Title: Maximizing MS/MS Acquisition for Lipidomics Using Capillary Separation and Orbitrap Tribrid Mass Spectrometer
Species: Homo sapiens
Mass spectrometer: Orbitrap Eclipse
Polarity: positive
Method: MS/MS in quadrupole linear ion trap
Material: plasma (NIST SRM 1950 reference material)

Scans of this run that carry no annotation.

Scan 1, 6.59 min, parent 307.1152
[90.9761] 999, [170.9690] 848, [249.1020] 532,
[191.0791] 445, [80.9550] 162, [289.0340] 160,
[239.0990] 128, [134.9740] 125, [165.9570] 121,
[247.0970] 119, [121.0701] 115, [123.0510] 115,
[189.0300] 109, [102.0151] 106, [83.0070] 105,
[165.0981] 103, [187.0660] 95, [64.9230] 88,
[144.8640] 86, [158.9270] 83, [163.0910] 82,
[213.0170] 78, [99.0400] 72, [58.9660] 66,
[265.0731] 62, [202.0761] 55, [215.0481] 54,
[176.9150] 53, [62.9050] 51, [149.0391] 51,
[120.0210] 45, [133.0730] 44, [233.1340] 42,
[229.1261] 41, [172.8910] 39, [140.8830] 39

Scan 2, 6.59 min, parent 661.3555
[102.0991] 999, [561.2490] 975, [215.9621] 311,
[614.6290] 212, [115.1111] 173, [447.1391] 160,
[123.0760] 150, [514.3720] 143, [158.9740] 133,
[342.0571] 129, [382.3441] 128, [217.1361] 118,
[572.6800] 117, [463.0370] 111, [426.0161] 110,
[243.0941] 109, [184.1110] 104, [458.0570] 100,
[128.1661] 97, [346.0251] 97, [474.2451] 95,
[312.2900] 95, [135.0010] 93, [625.3120] 90,
[530.1830] 89, [386.2020] 89, [529.4440] 88,
[329.0930] 88, [227.0390] 86, [250.1661] 83,
[407.1381] 82, [84.0151] 82, [82.9050] 78,
[389.2131] 75, [473.3921] 74, [583.2111] 73

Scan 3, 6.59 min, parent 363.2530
[91.0201] 999, [158.9131] 627, [226.9841] 98,
[148.9940] 74, [56.9991] 18, [99.0011] 14,
[81.0630] 14, [123.1190] 13, [234.8530] 13,
[202.1431] 12, [143.1010] 11

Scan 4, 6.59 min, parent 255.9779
[238.1411] 999, [119.9800] 338, [167.0250] 136,
[166.0051] 101, [80.9680] 95, [183.9561] 91,
[88.9651] 82, [133.0720] 70, [208.9011] 70,
[138.9900] 59, [84.0040] 58, [239.1361] 50,
[212.0320] 47, [115.0580] 47, [144.0100] 45,
[71.0180] 45, [213.8770] 44, [44.9421] 43,
[56.9281] 40, [132.0340] 38, [145.0810] 38,
[86.0390] 38, [220.0460] 36, [111.1400] 34,
[197.9930] 34, [57.9850] 33, [126.0230] 33,
[97.9560] 31, [216.1690] 31, [134.1431] 30,
[228.0321] 30, [100.0030] 30, [54.9290] 30,
[169.8551] 28, [182.1611] 27, [82.9400] 26

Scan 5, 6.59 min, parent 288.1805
[73.9780] 999, [162.0680] 442, [147.0300] 373,
[165.1311] 246, [156.0741] 231, [123.0330] 226,
[100.0460] 196, [57.9970] 165, [164.1440] 148,
[144.0850] 146, [99.0760] 127, [220.0200] 107,
[215.9990] 104, [135.0820] 103, [72.0831] 102,
[221.8530] 97, [91.0600] 96, [55.9081] 93,
[270.0630] 84, [228.0721] 83, [183.9220] 65,
[159.9360] 62, [109.0730] 62, [230.0191] 60,
[54.9280] 59, [243.7730] 58, [175.0521] 56,
[170.0461] 54, [203.9150] 54, [120.0991] 54,
[68.9900] 52, [88.0410] 51, [84.9920] 51,
[112.1440] 46, [119.0181] 43, [203.2370] 43

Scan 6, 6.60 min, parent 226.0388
[105.0210] 999, [54.9901] 647, [81.0360] 209,
[116.9870] 93, [79.0950] 75, [146.9901] 49,
[69.0051] 43, [209.0150] 38, [62.9470] 36,
[123.0140] 33, [99.0560] 33, [57.0021] 30,
[95.0010] 29, [207.0660] 29, [165.0720] 27,
[211.0040] 24, [90.9860] 22, [197.1020] 22,
[161.0230] 17, [179.1430] 17, [137.0680] 16,
[135.0670] 16, [83.0070] 14, [96.9910] 14,
[189.1260] 14, [111.0080] 12, [148.9220] 12,
[169.0051] 11, [182.9280] 11, [107.0751] 10

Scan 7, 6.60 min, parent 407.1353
[134.9601] 999, [271.0370] 340, [202.8581] 169,
[91.0001] 151, [292.9370] 137, [203.1681] 116,
[339.0290] 113, [80.9150] 100, [220.9460] 100,
[288.9571] 99, [105.0270] 73, [226.8830] 64,
[158.9270] 63, [145.0241] 60, [123.1080] 56,
[231.0221] 54, [348.9530] 52, [240.9160] 50,
[193.2380] 50, [213.0390] 49, [242.8570] 48,
[102.1250] 48, [346.7950] 41, [218.9630] 41,
[357.0400] 40, [366.9100] 32, [143.0330] 32,
[310.9560] 31, [280.8451] 31, [148.9600] 28,
[202.1190] 26, [279.0110] 26, [302.9041] 26,
[360.9050] 23, [62.9260] 23, [162.9820] 23

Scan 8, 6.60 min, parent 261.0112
[134.9920] 999, [80.9520] 882, [202.9490] 115,
[120.0760] 106, [82.9460] 92, [243.0300] 76,
[176.9790] 75, [149.0581] 74, [62.9530] 59,
[201.1500] 49, [90.9150] 46, [105.0121] 45,
[56.9841] 43, [123.1190] 42, [141.0211] 39,
[233.0510] 37, [219.2361] 36, [144.9771] 31,
[218.8340] 30, [96.9750] 28, [217.0870] 27,
[64.9270] 25, [159.9790] 25, [116.9110] 24,
[133.0561] 23, [200.8040] 23, [161.0050] 23,
[112.9860] 22, [164.9520] 22, [194.9021] 22,
[143.0341] 21, [193.1660] 20, [169.0080] 20,
[158.9491] 20, [204.9851] 19, [102.0431] 19

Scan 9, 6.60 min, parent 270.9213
[134.9330] 999, [105.0290] 396, [203.0860] 105,
[80.9251] 84, [116.9621] 78, [123.0300] 72,
[242.8940] 60, [220.9420] 58, [91.0280] 54,
[202.0200] 45, [82.9620] 44, [144.9951] 41,
[165.0060] 37, [142.0710] 31, [196.9960] 31,
[88.0450] 31, [101.9990] 27, [213.2141] 27,
[62.9070] 27, [56.8960] 26, [189.0211] 22,
[253.2000] 22, [99.0770] 20, [140.9570] 18,
[229.1050] 18, [170.9030] 16, [85.0170] 13,
[142.9040] 13, [159.0070] 13, [68.9780] 13,
[139.0170] 13, [100.9940] 13, [158.1120] 12,
[124.9960] 12, [54.9320] 12, [137.0891] 11

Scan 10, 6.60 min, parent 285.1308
[80.8880] 999, [90.9010] 319, [148.9771] 163,
[141.9730] 96, [143.0750] 62, [158.9731] 62,
[88.0840] 59, [144.1200] 55, [99.0500] 47,
[268.9660] 42, [217.0461] 41, [122.9930] 41,
[243.0110] 37, [56.9421] 35, [62.9531] 34,
[227.0620] 31, [159.8940] 30, [84.0301] 30,
[266.9890] 27, [224.9710] 27, [54.9220] 24,
[85.0291] 23, [135.0530] 23, [196.9330] 23,
[117.0221] 23, [105.0480] 23, [89.0360] 22,
[216.0320] 20, [164.9280] 19, [82.9370] 19,
[178.9600] 18, [243.9170] 17, [125.0020] 16,
[64.9300] 14, [198.9541] 14, [95.1180] 13

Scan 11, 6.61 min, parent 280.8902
[82.9980] 999, [91.0360] 746, [144.9460] 651,
[267.1010] 582, [223.0900] 387, [80.9370] 357,
[213.0350] 317, [234.8790] 292, [174.9870] 260,
[220.9680] 212, [105.0270] 192, [123.0310] 166,
[252.7990] 151, [96.9670] 131, [263.0720] 125,
[162.9870] 125, [151.0730] 123, [72.9460] 122,
[149.0991] 116, [193.0910] 105, [164.8730] 92,
[264.8240] 81, [109.1161] 79, [70.9500] 73,
[161.0640] 69, [89.0750] 66, [171.8550] 61,
[153.0151] 61, [132.8980] 55, [178.9661] 54,
[257.0251] 52, [237.0121] 50, [150.0480] 45,
[198.9771] 45, [264.0070] 45, [265.2910] 43

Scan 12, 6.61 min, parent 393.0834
[80.9820] 999, [256.9280] 643, [342.8880] 448,
[198.8751] 340, [189.0190] 323, [82.9190] 313,
[278.9530] 297, [325.0570] 282, [141.0180] 269,
[208.9510] 254, [266.9270] 248, [90.9500] 236,
[333.0220] 229, [274.9250] 206, [120.9520] 189,
[102.0690] 177, [206.8200] 156, [62.9170] 149,
[148.9620] 149, [135.0480] 138, [218.9310] 129,
[347.0970] 127, [335.1641] 124, [150.0901] 120,
[142.0620] 118, [207.2191] 117, [281.0400] 113,
[196.9491] 112, [123.0810] 109, [272.8130] 105,
[175.1351] 102, [202.0590] 97, [128.8730] 96,
[229.2250] 93, [350.8120] 92, [193.2231] 92

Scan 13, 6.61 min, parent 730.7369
[216.8950] 999, [400.8250] 584, [332.8841] 466,
[226.8770] 454, [265.0520] 446, [480.6750] 387,
[390.8260] 312, [206.8571] 261, [343.0081] 257,
[218.8630] 228, [362.7890] 219, [458.7200] 207,
[358.8191] 197, [158.9210] 194, [410.6650] 188,
[275.0041] 184, [330.9760] 179, [544.7330] 178,
[468.6671] 161, [548.7430] 159, [426.8420] 155,
[411.0480] 148, [469.1560] 145, [91.0711] 135,
[526.8890] 133, [323.0150] 133, [325.0981] 132,
[430.9831] 130, [494.8340] 129, [488.9171] 126,
[370.6920] 123, [466.7080] 121, [271.0661] 120,
[467.1301] 117, [413.0510] 114, [530.8230] 109

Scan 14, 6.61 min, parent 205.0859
[80.9650] 999, [164.0390] 185, [147.0480] 85,
[163.0240] 83, [149.0480] 61, [188.9740] 61,
[123.1080] 59, [90.8641] 56, [165.0170] 52,
[119.0940] 48, [166.0260] 45, [133.0801] 43,
[104.9880] 42, [109.0940] 38, [121.0900] 34,
[95.1020] 34, [56.8890] 31, [125.0570] 30,
[55.0141] 23, [161.0720] 23, [191.9810] 21,
[137.1180] 21, [73.0251] 20, [88.9240] 19,
[69.0770] 19, [150.9451] 18, [148.0420] 18,
[111.1360] 16, [168.9230] 14, [179.1611] 14,
[97.0300] 14, [92.9580] 13, [139.0720] 13,
[83.0210] 11, [84.9670] 11, [99.0991] 11

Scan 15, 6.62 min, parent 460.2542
[216.1431] 999, [246.1620] 855, [123.0841] 388,
[360.0740] 342, [102.1111] 180, [159.0621] 179,
[320.1100] 116, [242.1181] 59, [145.0141] 56,
[148.9471] 51, [175.9941] 46, [225.0851] 45,
[84.0370] 44, [81.0680] 43, [189.0980] 43,
[226.0590] 38, [239.9590] 36, [300.0890] 36,
[272.1090] 35, [166.9651] 35, [206.2030] 33,
[239.1160] 30, [328.2050] 28, [298.1431] 27,
[220.9880] 26, [298.9921] 26, [184.0750] 25,
[115.0901] 23, [120.0011] 21, [202.1321] 21,
[168.0510] 21, [246.7601] 20, [222.0461] 19,
[73.0550] 18, [91.0081] 18, [149.9480] 16

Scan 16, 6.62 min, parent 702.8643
[226.9780] 999, [362.9640] 195, [158.9870] 172,
[295.0170] 108, [430.8300] 89, [90.9730] 89,
[372.8060] 43, [380.8560] 36, [448.7171] 29,
[566.7430] 28, [314.9700] 24, [312.7851] 24,
[532.8951] 24, [330.8000] 23, [431.3450] 23,
[217.0320] 22, [460.9880] 21, [389.0851] 21,
[244.9891] 20, [80.8790] 20, [504.6880] 19,
[135.0130] 19, [527.0560] 18, [305.0940] 18,
[401.0460] 18, [528.9490] 18, [516.8900] 17,
[256.9030] 17, [383.0040] 17, [324.9570] 16,
[264.7710] 16, [270.9261] 16, [498.8560] 15,
[560.5910] 14, [458.9150] 14, [346.9720] 14

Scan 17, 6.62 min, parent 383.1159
[202.9691] 999, [242.0320] 234, [134.9730] 144,
[216.0060] 105, [246.9361] 104, [315.0200] 94,
[80.9130] 90, [259.9910] 66, [126.0230] 64,
[323.0341] 60, [324.9750] 56, [342.8100] 49,
[189.0010] 48, [264.9630] 46, [266.8870] 41,
[90.8890] 34, [120.9621] 33, [269.0450] 32,
[206.9830] 29, [196.9940] 27, [244.9130] 26,
[278.9670] 26, [287.1050] 25, [326.9500] 24,
[256.7610] 21, [208.8110] 21, [286.7220] 20,
[343.1331] 20, [333.0950] 20, [128.8960] 19,
[327.2840] 18, [288.7580] 18, [365.3860] 17,
[365.0690] 17, [362.9680] 17, [251.1331] 17

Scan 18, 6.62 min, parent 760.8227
[226.9061] 999, [216.9270] 702, [352.9280] 415,
[420.7710] 237, [158.9030] 159, [362.8400] 142,
[90.9060] 117, [295.0080] 111, [431.0500] 99,
[488.8480] 88, [284.9700] 74, [528.8100] 53,
[80.9090] 53, [380.8800] 51, [511.1180] 41,
[400.7101] 40, [460.9060] 37, [449.1040] 36,
[414.9041] 36, [360.7951] 35, [539.1100] 34,
[489.3860] 34, [312.8971] 33, [314.9571] 33,
[392.8880] 32, [506.7510] 32, [270.9340] 32,
[438.8110] 31, [485.1850] 30, [624.8290] 29,
[240.8680] 29, [440.7740] 28, [508.8990] 28,
[500.7630] 28, [382.8820] 28, [218.8991] 27

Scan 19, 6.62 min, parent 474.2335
[216.1210] 999, [260.0880] 656, [123.1000] 315,
[159.0721] 145, [134.0320] 110, [176.1300] 87,
[102.1340] 59, [81.0581] 49, [242.1681] 46,
[220.0750] 45, [201.9241] 43, [286.1581] 37,
[210.0780] 36, [269.8860] 34, [337.9270] 31,
[84.0620] 30, [216.8031] 28, [164.0681] 27,
[202.9810] 26, [288.0840] 25, [99.0021] 24,
[342.0930] 24, [298.1530] 24, [279.8860] 23,
[226.2390] 23, [456.1940] 22, [255.0500] 21,
[256.0730] 20, [114.9820] 20, [348.0490] 19,
[230.1650] 18, [285.1930] 18, [457.0721] 18,
[194.0731] 17, [162.0410] 15, [191.1030] 15

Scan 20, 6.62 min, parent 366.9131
[104.9950] 999, [243.9970] 651, [80.9581] 596,
[240.9120] 562, [90.9731] 506, [248.9480] 480,
[162.9410] 431, [230.9370] 427, [226.0501] 362,
[271.0291] 270, [173.0280] 217, [298.7670] 216,
[190.9850] 215, [306.9400] 167, [84.8950] 151,
[158.9460] 147, [309.1430] 136, [82.8970] 130,
[134.9810] 117, [222.9940] 111, [299.1620] 109,
[289.0810] 101, [216.8540] 86, [203.0150] 84,
[64.9020] 74, [246.9330] 67, [250.7850] 67,
[280.9870] 67, [349.0940] 62, [320.9120] 61,
[253.1301] 60, [243.2561] 57, [58.9900] 54,
[186.9920] 50, [171.0340] 50, [242.8150] 49

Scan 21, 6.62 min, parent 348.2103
[185.1951] 999, [184.1560] 746, [144.9480] 140,
[213.0201] 112, [146.9991] 106, [82.9581] 95,
[228.9391] 84, [280.9720] 71, [230.8610] 63,
[90.9161] 61, [80.9180] 58, [148.8880] 52,
[288.9781] 52, [235.0280] 47, [158.9780] 47,
[220.9690] 44, [104.9250] 43, [56.9970] 41,
[123.1410] 38, [64.9230] 35, [290.8150] 35,
[232.9980] 35, [163.0221] 32, [330.9490] 32,
[175.0240] 31, [85.0431] 29, [272.9821] 26,
[167.2140] 25, [270.8430] 25, [165.0330] 24,
[192.0640] 23, [169.0350] 22, [128.0721] 21,
[219.1231] 21, [89.0970] 21, [303.1330] 20

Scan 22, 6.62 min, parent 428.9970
[240.9030] 999, [104.9950] 922, [358.9810] 883,
[98.9810] 605, [292.7790] 484, [91.0630] 440,
[173.0010] 389, [225.0240] 372, [249.0760] 275,
[242.8930] 262, [73.0240] 249, [208.9270] 237,
[360.8951] 233, [80.9090] 229, [234.9910] 225,
[302.8970] 223, [341.0170] 222, [293.1801] 217,
[227.0130] 212, [308.8970] 204, [159.0330] 195,
[142.9760] 189, [232.9110] 178, [135.0000] 164,
[174.9980] 146, [216.1331] 145, [191.0760] 145,
[314.9960] 142, [82.9560] 132, [116.9420] 121,
[185.0141] 120, [123.0000] 117, [166.9431] 117,
[148.9640] 112, [310.7510] 110, [202.0620] 109

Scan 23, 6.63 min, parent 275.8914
[90.9220] 999, [222.0051] 688, [80.9260] 583,
[99.0501] 552, [149.9140] 440, [203.9660] 368,
[217.9140] 234, [234.0130] 231, [176.2150] 228,
[216.0820] 193, [213.7511] 179, [143.1020] 171,
[119.9730] 148, [196.1060] 142, [172.0320] 141,
[225.7540] 132, [135.1071] 132, [240.9190] 132,
[230.2081] 132, [58.0110] 131, [160.0340] 130,
[84.9130] 126, [201.8281] 114, [95.1300] 112,
[170.9641] 112, [86.0730] 97, [252.2730] 97,
[109.0201] 96, [140.0480] 93, [154.0141] 93,
[141.9800] 92, [181.1231] 92, [189.0941] 89,
[111.0301] 89, [260.0110] 88, [249.1950] 87

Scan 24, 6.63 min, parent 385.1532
[134.9641] 999, [226.9810] 777, [225.0320] 498,
[250.9420] 460, [80.9790] 444, [255.0510] 415,
[190.9880] 393, [241.0710] 338, [182.9970] 319,
[102.1170] 277, [221.1080] 275, [328.9160] 272,
[123.0061] 269, [270.9400] 255, [143.0090] 253,
[300.9601] 246, [223.0740] 232, [239.0040] 193,
[180.9750] 192, [193.0610] 190, [149.0040] 185,
[90.9950] 185, [72.9731] 181, [245.9821] 175,
[225.9901] 175, [266.9740] 171, [229.0140] 166,
[318.8820] 156, [167.0220] 150, [169.0621] 149,
[344.7900] 147, [202.1590] 124, [240.0680] 123,
[151.0131] 121, [189.0760] 107, [268.8540] 106

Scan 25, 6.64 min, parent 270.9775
[134.9881] 999, [105.0370] 420, [203.0410] 123,
[83.0030] 85, [80.9770] 79, [117.0201] 77,
[90.9680] 61, [123.1360] 59, [144.9720] 58,
[220.8980] 55, [165.0230] 44, [202.1030] 43,
[88.0560] 40, [212.9970] 38, [142.0540] 37,
[228.8330] 33, [158.0231] 32, [102.0191] 30,
[242.9890] 30, [197.1010] 28, [62.9470] 27,
[57.0190] 25, [55.0500] 23, [189.0030] 23,
[58.0031] 22, [142.9680] 21, [139.0580] 20,
[130.0380] 20, [99.1020] 20, [253.1380] 20,
[140.9091] 19, [229.1780] 19, [101.0551] 19,
[170.9660] 18, [133.1130] 17, [95.0540] 17

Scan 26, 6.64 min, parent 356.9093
[220.8981] 999, [90.9790] 963, [143.0670] 562,
[216.0750] 510, [202.1550] 329, [80.9540] 312,
[123.1310] 308, [250.0211] 295, [288.9630] 288,
[159.0350] 236, [105.0080] 224, [240.9000] 213,
[298.8590] 132, [287.0781] 95, [184.1600] 92,
[72.9680] 90, [231.1160] 70, [82.9850] 68,
[233.9931] 63, [99.0631] 61, [102.0850] 58,
[270.9450] 57, [302.9441] 57, [176.0810] 57,
[144.9890] 55, [114.9550] 55, [156.0440] 54,
[84.0961] 51, [324.2810] 50, [163.1520] 48,
[245.0361] 44, [284.9201] 44, [222.9931] 41,
[242.2930] 41, [306.8480] 40, [87.8810] 40

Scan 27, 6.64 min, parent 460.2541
[217.1200] 999, [216.1171] 811, [247.1610] 737,
[246.0680] 663, [123.0580] 623, [361.0811] 398,
[102.1220] 306, [227.0240] 302, [124.1311] 273,
[254.9570] 233, [239.1080] 228, [159.0610] 218,
[189.1071] 217, [167.0350] 214, [148.9491] 212,
[300.9961] 209, [324.9980] 193, [103.1151] 185,
[256.8030] 180, [344.9720] 175, [241.0890] 166,
[81.0840] 152, [329.0551] 148, [393.1411] 147,
[299.0261] 135, [221.2050] 129, [225.0200] 129,
[269.0400] 121, [257.1820] 119, [223.0540] 118,
[160.0231] 116, [248.8820] 111, [360.0471] 109,
[176.0480] 105, [400.9150] 105, [387.2041] 104

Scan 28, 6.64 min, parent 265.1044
[80.9171] 999, [128.9230] 401, [144.9971] 355,
[158.9130] 270, [102.0640] 238, [99.0040] 210,
[223.0240] 175, [134.9131] 174, [205.0470] 164,
[83.0120] 144, [202.0531] 117, [123.0890] 108,
[57.0130] 106, [177.0070] 98, [247.0900] 96,
[84.0861] 90, [184.0310] 86, [162.7940] 86,
[149.0480] 84, [196.9130] 77, [90.9710] 71,
[116.9790] 69, [143.0400] 68, [58.0330] 67,
[221.8280] 65, [129.9670] 63, [206.7890] 55,
[215.2230] 50, [207.2041] 48, [120.0511] 48,
[193.1180] 47, [147.0510] 47, [237.0030] 46,
[163.2061] 44, [95.1101] 43, [219.0450] 43

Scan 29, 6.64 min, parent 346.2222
[102.1210] 999, [223.9290] 754, [247.1660] 597,
[90.9670] 516, [103.0500] 486, [80.9710] 378,
[246.1090] 371, [123.0411] 366, [142.9241] 340,
[278.9790] 310, [124.0740] 284, [108.0780] 215,
[158.8730] 194, [206.0560] 179, [289.0870] 176,
[210.9520] 169, [329.1211] 143, [202.1410] 123,
[207.1600] 121, [230.8351] 116, [82.9850] 115,
[148.9640] 111, [185.1390] 95, [98.9901] 94,
[145.9840] 93, [145.0891] 87, [189.0930] 84,
[221.0680] 79, [226.9340] 77, [270.1600] 76,
[129.1560] 74, [62.0220] 71, [291.1450] 71,
[222.0530] 66, [134.9601] 65, [218.9370] 65

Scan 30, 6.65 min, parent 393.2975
[123.0780] 999, [102.0950] 812, [201.9330] 598,
[143.0740] 578, [200.0010] 434, [216.1761] 424,
[83.9901] 421, [175.9411] 340, [250.0950] 327,
[81.0250] 259, [287.2811] 257, [260.0410] 245,
[184.9570] 236, [258.1880] 232, [344.1851] 230,
[184.1211] 206, [159.0680] 174, [99.0801] 169,
[56.9100] 160, [346.1781] 156, [282.0930] 148,
[170.0510] 143, [240.2960] 139, [192.9880] 137,
[213.8181] 135, [202.2540] 133, [253.0350] 129,
[305.8941] 128, [294.2910] 124, [272.2850] 123,
[316.9700] 120, [217.1680] 117, [120.1231] 116,
[358.1750] 116, [245.8781] 115, [128.1450] 112
